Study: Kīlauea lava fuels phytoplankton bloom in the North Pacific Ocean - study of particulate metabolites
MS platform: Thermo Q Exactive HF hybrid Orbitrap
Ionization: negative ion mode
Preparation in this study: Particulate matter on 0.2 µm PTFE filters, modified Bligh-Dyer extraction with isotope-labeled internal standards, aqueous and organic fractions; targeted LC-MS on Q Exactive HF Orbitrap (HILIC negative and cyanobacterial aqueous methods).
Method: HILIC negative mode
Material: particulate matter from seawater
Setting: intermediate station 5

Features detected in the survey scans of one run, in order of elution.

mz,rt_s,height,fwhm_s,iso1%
562.8746,182,8.2e4,13,-
76.9902,184,8.0e4,13,-
140.9648,185,7.6e4,21,-
115.0391,185,6.5e4,14,-
212.9375,186,6.6e4,14,-
60.9743,187,1.0e5,4,-
346.8723,187,9.1e4,17,-
157.0151,188,3.1e5,41,-
60.9569,188,1.8e5,12,-
109.9410,188,9.5e4,14,-
212.8725,188,8.3e4,31,-
210.0594,189,3.3e5,27,-
79.9562,189,1.2e5,29,-
237.8716,189,9.8e4,17,-
227.7780,190,1.1e5,8,-
234.8722,190,9.5e4,8,-
129.0547,191,6.4e4,13,-
136.8908,191,5.8e4,11,-
141.0007,192,2.1e5,27,-
61.0359,192,1.8e5,23,-
235.9538,192,9.4e4,10,-
338.9102,192,7.0e4,9,-
61.0269,193,1.9e5,30,-
209.0454,193,1.9e5,16,-
60.9744,193,1.2e5,15,-
148.1124,193,8.7e4,11,-
243.1600,193,5.7e4,12,-
127.0028,195,9.0e4,13,-
211.2818,195,8.7e4,31,-
98.0237,196,8.5e4,11,-
140.0096,196,2.3e5,19,-
235.1214,196,1.4e5,17,-
232.9248,196,1.2e5,61,-
60.8695,197,3.5e5,9,-
84.0079,197,1.5e5,14,-
212.1320,197,8.3e4,8,-
156.9958,197,8.0e4,7,-
61.0104,198,1.1e5,19,-
366.0359,198,9.2e4,19,-
61.0024,199,1.7e5,10,-
88.0029,199,8.0e4,34,-
182.0123,200,1.5e5,24,-
184.0070,200,9.4e4,21,-
357.0623,200,8.2e4,9,-
137.0268,200,6.9e4,8,-
66.0086,204,1.7e5,92,-
227.7751,204,1.5e5,38,-
76.9902,205,7.9e4,19,-
60.8693,206,2.9e5,5,-
61.0087,206,1.0e5,10,-
132.9834,206,6.3e4,14,-
194.9965,207,1.8e5,14,-
60.9475,207,1.8e5,20,-
89.0233,207,1.2e5,37,-
60.9750,207,1.1e5,48,-
75.9934,207,6.4e4,10,-
338.9098,207,6.2e4,15,-
169.1228,207,6.1e4,7,-
126.9520,208,1.0e5,7,-
233.1546,208,9.7e4,40,-
214.0807,209,2.9e5,23,-
154.9923,209,8.6e4,15,-
117.0911,209,6.8e4,9,-
238.8701,210,8.4e4,24,-
168.9989,211,7.5e4,4,-
118.9259,211,1.7e5,25,-
357.0624,211,6.5e4,7,-
109.9410,212,1.1e5,8,-
196.9044,212,8.0e4,4,-
102.0549,213,1.1e5,29,-
80.9157,214,2.8e5,28,-
283.1416,214,1.2e5,22,-
227.7728,214,1.2e5,7,-
256.2365,216,2.8e5,277,-
98.0236,216,8.5e4,18,-
194.9395,216,6.8e4,12,-
133.9908,217,1.3e5,16,-
222.9915,217,1.2e5,6,-
79.9562,217,6.6e4,24,-
206.1629,219,7.0e4,6,-
109.0397,220,1.9e5,11,-
249.0983,220,8.9e4,41,-
107.0353,221,2.9e5,12,-
132.0557,221,1.8e5,5,-
124.9904,221,6.3e4,5,-
250.1453,224,8.2e4,7,-
141.0740,225,1.8e5,8,-
265.1485,225,9.4e4,28,-
234.8722,225,7.5e4,13,-
242.8733,225,6.6e4,11,-
167.0570,225,3.0e5,181,-
60.9673,225,2.0e5,6,-
61.0081,225,1.4e5,23,-
60.9766,225,1.1e5,19,-
96.9837,225,8.9e4,23,-
61.0170,226,3.1e5,9,-
214.0806,227,2.9e5,22,-
60.9567,227,2.2e5,38,-
60.9670,227,1.8e5,19,-
60.9474,227,1.4e5,6,-
